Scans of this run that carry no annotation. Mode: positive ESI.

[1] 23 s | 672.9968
672.9971: 100.0 / 344.9826: 90.9 / 508.9913: 57.2 / 262.9790: 39.0 / 426.9948: 32.3 / 590.9952: 19.0

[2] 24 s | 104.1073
60.0805: 100.0 / 58.0645: 59.9 / 59.0762: 11.0

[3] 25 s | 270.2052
270.2072: 100.0 / 187.9970: 27.1 / 104.9895: 23.2 / 153.0982: 3.5

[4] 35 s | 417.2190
417.2159: 100.0 / 120.0926: 29.3 / 119.0797: 29.2 / 356.9282: 16.8 / 88.1142: 4.9

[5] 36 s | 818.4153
415.2127: 100.0 / 432.2360: 69.5 / 818.4058: 61.7 / 404.2036: 42.7 / 387.1763: 24.5 / 119.0869: 9.9 / 387.1978: 8.5 / 281.1318: 4.3

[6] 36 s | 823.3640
437.1952: 100.0 / 409.1642: 48.3 / 823.3644: 48.0

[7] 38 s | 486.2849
486.2867: 100.0 / 387.1827: 12.4 / 100.1138: 10.9 / 83.0882: 1.2 / 105.0705: 1.1 / 281.1038: 0.9

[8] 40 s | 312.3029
88.1138: 100.0 / 312.3027: 94.1 / 225.1949: 47.6 / 295.1892: 30.5

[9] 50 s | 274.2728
167.9940: 100.0 / 212.2383: 7.6 / 135.0121: 5.0

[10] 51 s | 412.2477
100.1120: 100.0 / 351.9082: 37.5 / 351.9453: 30.0 / 289.9229: 27.2 / 351.8712: 15.0 / 395.2533: 7.9 / 88.1099: 7.5 / 325.2479: 7.2

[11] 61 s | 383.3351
383.3305: 100.0 / 322.9930: 26.2 / 262.8959: 23.7 / 180.9816: 14.7 / 256.9569: 11.7 / 174.9202: 9.6 / 172.9823: 9.6 / 112.9189: 7.8 / 301.1453: 6.3 / 130.9344: 4.2

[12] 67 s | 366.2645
88.1135: 100.0 / 366.2666: 70.9 / 279.0931: 29.0 / 88.0766: 8.0

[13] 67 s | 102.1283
102.1304: 100.0 / 60.0471: 31.2 / 60.0831: 17.7 / 58.0699: 2.0

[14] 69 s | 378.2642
378.2661: 100.0 / 100.1109: 48.6 / 257.9644: 47.2 / 318.0418: 17.5 / 256.9759: 17.0 / 256.9622: 14.4 / 214.9595: 14.4 / 279.0959: 12.3 / 55.0597: 3.6

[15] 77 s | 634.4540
634.4553: 100.0 / 617.4364: 17.7 / 617.4078: 14.5 / 177.1134: 1.7 / 291.2373: 1.2 / 273.2260: 1.2

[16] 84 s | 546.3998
546.4009: 100.0 / 529.3727: 15.4 / 529.3485: 5.9 / 529.2510: 5.9 / 403.2437: 5.1

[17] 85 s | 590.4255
573.3970: 100.0 / 102.1307: 59.1 / 291.2435: 57.0 / 133.0832: 28.9

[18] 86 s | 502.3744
502.3687: 100.0 / 485.3497: 54.4 / 359.2160: 15.1 / 71.0879: 2.7

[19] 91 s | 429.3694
429.3636: 100.0 / 100.1113: 29.4 / 83.0900: 8.6 / 266.9437: 7.7 / 101.1170: 2.4

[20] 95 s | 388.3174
388.3176: 100.0 / 371.3136: 31.7 / 59.0632: 31.1 / 129.0574: 6.2 / 328.0857: 5.0

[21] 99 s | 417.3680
417.3665: 100.0 / 88.1139: 97.0 / 190.9478: 15.0 / 208.9529: 11.8 / 192.8792: 11.3 / 89.1165: 7.7 / 357.1234: 5.1 / 234.9613: 4.2

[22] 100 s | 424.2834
424.2778: 100.0 / 407.2455: 54.2 / 407.2640: 28.6 / 155.0091: 27.9 / 407.3347: 18.1 / 325.2865: 10.8 / 239.1467: 6.9 / 239.1630: 4.6

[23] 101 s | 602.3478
602.3436: 100.0 / 503.2500: 10.7 / 100.1131: 6.9 / 523.7927: 3.6 / 479.9318: 3.5

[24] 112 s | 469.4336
469.4319: 100.0 / 100.1127: 86.6 / 283.1686: 38.8

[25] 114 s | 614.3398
532.3401: 100.0 / 614.3399: 49.6 / 473.2628: 22.4 / 451.2151: 10.5 / 473.2914: 5.4

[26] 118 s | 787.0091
532.3400: 100.0 / 787.0079: 44.8 / 532.3217: 33.6 / 473.2446: 13.0 / 533.3415: 11.1 / 104.1096: 6.1 / 473.2692: 5.2

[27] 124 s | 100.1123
100.1140: 100.0 / 55.0574: 77.6 / 83.0875: 73.8

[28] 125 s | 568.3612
568.3664: 100.0 / 184.0746: 26.6 / 510.3544: 20.3 / 124.9991: 1.8 / 510.3305: 1.2

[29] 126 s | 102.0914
102.0936: 100.0 / 60.0470: 41.3 / 60.0840: 39.5

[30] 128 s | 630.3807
630.3770: 100.0 / 531.2760: 21.7 / 119.0857: 13.3

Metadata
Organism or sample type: Rattus norvegicus
Method: positive mode
Material: lipid standards
Run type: standard
Dataset: Metabolomics Workbench ST000671 - GNPS - LCR/HCR rat mitochondrial study
Tags: Metabolomics Workbench, ST000671, MS analysis
